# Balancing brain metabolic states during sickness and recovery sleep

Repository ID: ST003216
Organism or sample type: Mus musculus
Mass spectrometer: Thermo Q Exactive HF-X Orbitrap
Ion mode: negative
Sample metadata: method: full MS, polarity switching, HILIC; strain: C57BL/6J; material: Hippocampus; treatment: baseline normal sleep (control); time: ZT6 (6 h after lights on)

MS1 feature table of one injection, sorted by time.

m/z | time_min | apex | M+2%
71.0136 | 4.54 | 9.6e5 | -
238.1273 | 4.54 | 3.3e5 | -
136.0692 | 4.56 | 5.0e6 | -
135.0628 | 4.56 | 7.0e5 | -
135.0525 | 4.56 | 5.0e5 | -
161.0622 | 4.56 | 4.8e5 | -
121.0292 | 4.58 | 4.7e6 | -
135.0782 | 4.58 | 7.4e5 | -
86.0246 | 4.58 | 4.0e5 | -
94.9900 | 4.58 | 3.7e5 | -
73.0293 | 4.60 | 3.0e6 | -
129.0918 | 4.60 | 2.9e6 | -
174.0403 | 4.60 | 2.7e6 | -
69.0344 | 4.60 | 1.5e6 | -
84.0089 | 4.60 | 1.3e6 | -
335.0784 | 4.60 | 1.2e6 | -
135.0786 | 4.60 | 9.6e5 | -
147.0295 | 4.60 | 4.9e5 | -
181.0713 | 4.60 | 4.3e5 | -
423.1842 | 4.60 | 4.2e5 | -
177.0220 | 4.60 | 4.2e5 | -
354.1391 | 4.60 | 3.9e5 | -
297.1522 | 4.60 | 3.0e5 | -
195.0869 | 4.60 | 3.0e5 | -
143.1073 | 4.61 | 3.9e6 | -
255.2324 | 4.61 | 3.5e6 | -
85.0293 | 4.61 | 2.9e6 | -
278.1286 | 4.61 | 1.1e6 | 44
112.9853 | 4.61 | 9.6e5 | -
103.0398 | 4.61 | 8.6e5 | -
171.1023 | 4.61 | 3.5e5 | -
179.0557 | 4.63 | 9.8e5 | -
123.0213 | 4.65 | 3.9e5 | -
166.9932 | 4.67 | 1.2e6 | -
135.0792 | 4.67 | 8.8e5 | -
135.0534 | 4.67 | 8.8e5 | -
79.9572 | 4.67 | 6.5e5 | -
135.0696 | 4.67 | 4.9e5 | -
101.0605 | 4.69 | 4.8e6 | -
219.1749 | 4.69 | 4.0e6 | -
134.0487 | 4.69 | 1.3e6 | -
253.1287 | 4.69 | 6.1e5 | -
99.0085 | 4.69 | 4.9e5 | -
106.9805 | 4.69 | 4.4e5 | -
94.9900 | 4.69 | 3.6e5 | -
299.0071 | 4.69 | 3.4e5 | -
405.1234 | 4.69 | 3.0e5 | -
144.1107 | 4.71 | 3.8e5 | -
96.9693 | 4.73 | 1.6e6 | -
165.0404 | 4.73 | 8.0e5 | -
79.9572 | 4.76 | 6.7e5 | -
110.0244 | 4.76 | 6.2e5 | -
144.0298 | 4.76 | 5.9e5 | -
315.0021 | 4.76 | 4.7e5 | -
125.9904 | 4.76 | 4.0e5 | -
195.0440 | 4.76 | 3.7e5 | -
336.0784 | 4.78 | 8.9e5 | -
317.0175 | 4.78 | 7.4e5 | -
387.1209 | 4.78 | 4.2e5 | -
135.0540 | 4.78 | 3.1e5 | -
91.0299 | 4.80 | 6.8e5 | -
123.0213 | 4.80 | 5.6e5 | -
369.0600 | 4.82 | 3.4e6 | 5
372.1039 | 4.82 | 4.5e5 | -
110.0244 | 4.84 | 9.2e5 | 45
95.9799 | 4.84 | 7.6e5 | -
152.0349 | 4.84 | 7.4e5 | -
125.0024 | 4.84 | 3.1e5 | -
200.0559 | 4.84 | 3.1e5 | -
96.9771 | 4.86 | 4.5e5 | -
487.1308 | 4.88 | 3.2e5 | -
135.0450 | 4.88 | 3.2e5 | -
138.0192 | 4.90 | 3.6e6 | -
454.1492 | 4.90 | 6.3e5 | -
245.0773 | 4.90 | 5.0e5 | -
103.0146 | 4.91 | 4.8e6 | -
93.0011 | 4.91 | 1.0e6 | -
107.0360 | 4.91 | 7.3e5 | -
132.0563 | 4.91 | 6.2e5 | -
91.0299 | 4.91 | 6.1e5 | -
136.0512 | 4.91 | 3.6e5 | -
120.0563 | 4.91 | 3.5e5 | -
121.0516 | 4.91 | 3.4e5 | -
163.0619 | 4.91 | 3.2e5 | -
146.0454 | 4.93 | 6.7e5 | -
133.0516 | 4.93 | 3.3e5 | -
166.9932 | 4.97 | 1.1e6 | -
112.0513 | 4.99 | 1.0e6 | -
82.0408 | 4.99 | 5.9e5 | -
329.0478 | 5.03 | 8.2e5 | -
151.0397 | 5.03 | 7.4e5 | -
193.0712 | 5.05 | 6.2e5 | -
75.0085 | 5.07 | 9.3e5 | -
173.0950 | 5.07 | 3.7e5 | -
121.0292 | 5.08 | 4.7e6 | -
346.1183 | 5.10 | 3.1e5 | -
146.0455 | 5.14 | 2.8e6 | -
193.0712 | 5.14 | 1.2e6 | -
143.1074 | 5.16 | 4.2e6 | -
83.0249 | 5.16 | 1.6e6 | -
109.0404 | 5.16 | 1.5e6 | -
107.0360 | 5.16 | 1.0e6 | -
91.0299 | 5.16 | 8.8e5 | -
132.0564 | 5.16 | 7.6e5 | -
82.0409 | 5.16 | 5.7e5 | -
120.0564 | 5.16 | 5.1e5 | -
136.0512 | 5.16 | 5.0e5 | -
145.0517 | 5.16 | 4.6e5 | -
163.0622 | 5.16 | 4.6e5 | -
110.0357 | 5.16 | 4.2e5 | -
105.0455 | 5.16 | 3.6e5 | -
130.0407 | 5.16 | 3.4e5 | -
133.0516 | 5.16 | 3.3e5 | -
121.0516 | 5.16 | 3.3e5 | -
148.0513 | 5.18 | 3.8e5 | -
150.0668 | 5.18 | 3.1e5 | -
101.0605 | 5.20 | 4.7e6 | -
121.0292 | 5.20 | 4.6e6 | -
146.0455 | 5.20 | 3.3e6 | -
147.0295 | 5.20 | 3.7e5 | -
147.0448 | 5.20 | 3.0e5 | -
217.0825 | 5.22 | 2.6e6 | -
283.2636 | 5.22 | 2.5e6 | -
193.0712 | 5.22 | 1.3e6 | -
189.0400 | 5.22 | 1.1e6 | -
187.0720 | 5.22 | 9.6e5 | -
138.0193 | 5.23 | 3.5e6 | -
75.0085 | 5.23 | 1.4e6 | -
173.0951 | 5.23 | 1.2e6 | -
154.0870 | 5.23 | 5.6e5 | -
322.1136 | 5.23 | 5.3e5 | -
156.0749 | 5.25 | 4.1e5 | -
101.0605 | 5.35 | 4.7e6 | -
87.0449 | 5.35 | 4.1e6 | -
235.0818 | 5.35 | 1.7e6 | 8
189.0400 | 5.35 | 1.3e6 | -
111.0085 | 5.35 | 9.8e5 | -
372.9699 | 5.35 | 7.1e5 | 8
99.0085 | 5.35 | 6.4e5 | -
94.9900 | 5.37 | 3.3e5 | -
109.0404 | 5.39 | 3.3e6 | -
132.0564 | 5.39 | 3.3e6 | -
121.0516 | 5.39 | 2.6e6 | -
163.0622 | 5.39 | 2.2e6 | -
83.0249 | 5.39 | 2.0e6 | -
135.0659 | 5.39 | 1.8e6 | -
136.0512 | 5.39 | 1.7e6 | -
148.0513 | 5.39 | 1.7e6 | -
145.0516 | 5.39 | 1.7e6 | -
134.0357 | 5.39 | 1.6e6 | -
133.0516 | 5.39 | 1.6e6 | -
122.0356 | 5.39 | 1.5e6 | -
82.0409 | 5.39 | 1.3e6 | -
91.0299 | 5.39 | 1.2e6 | -
124.0513 | 5.39 | 1.2e6 | -
157.0512 | 5.39 | 1.1e6 | -
120.0564 | 5.39 | 1.1e6 | -
150.0669 | 5.39 | 1.1e6 | -
147.0673 | 5.39 | 1.0e6 | -
171.0667 | 5.39 | 1.0e6 | -
108.0200 | 5.39 | 9.7e5 | -
175.0621 | 5.39 | 9.5e5 | -
118.0408 | 5.39 | 8.9e5 | -
110.0357 | 5.39 | 8.2e5 | -
130.0407 | 5.39 | 7.3e5 | -
149.0465 | 5.39 | 7.1e5 | -
138.0669 | 5.39 | 6.9e5 | -
162.0669 | 5.39 | 6.9e5 | -
173.0828 | 5.39 | 6.8e5 | -
161.0461 | 5.39 | 6.7e5 | -
189.0776 | 5.39 | 6.3e5 | -
125.0353 | 5.39 | 5.7e5 | -
95.0248 | 5.39 | 5.6e5 | -
187.0618 | 5.39 | 5.5e5 | -
105.0455 | 5.39 | 5.3e5 | -
137.0353 | 5.39 | 5.1e5 | -
146.0720 | 5.39 | 4.7e5 | -
111.0561 | 5.39 | 4.4e5 | -
97.0404 | 5.39 | 4.2e5 | -
173.0462 | 5.39 | 4.1e5 | -
144.0563 | 5.39 | 3.9e5 | -
152.0461 | 5.39 | 3.9e5 | -
108.0564 | 5.39 | 3.7e5 | -
121.0404 | 5.39 | 3.7e5 | -
68.0140 | 5.39 | 3.7e5 | -
81.0456 | 5.39 | 3.4e5 | -
127.0510 | 5.39 | 3.3e5 | -
113.0354 | 5.39 | 3.1e5 | -
75.0449 | 5.46 | 6.0e5 | -
148.0513 | 5.46 | 5.4e5 | -
73.0293 | 5.48 | 4.5e6 | -
75.0085 | 5.48 | 1.0e6 | -
133.0867 | 5.50 | 3.4e6 | -
112.0513 | 5.52 | 1.0e6 | -
171.1386 | 5.54 | 2.0e6 | -
94.9900 | 5.55 | 3.2e5 | -
187.0720 | 5.59 | 3.7e6 | -
111.0084 | 5.59 | 9.2e5 | -
93.0011 | 5.59 | 8.9e5 | -
143.1073 | 5.61 | 3.8e6 | -
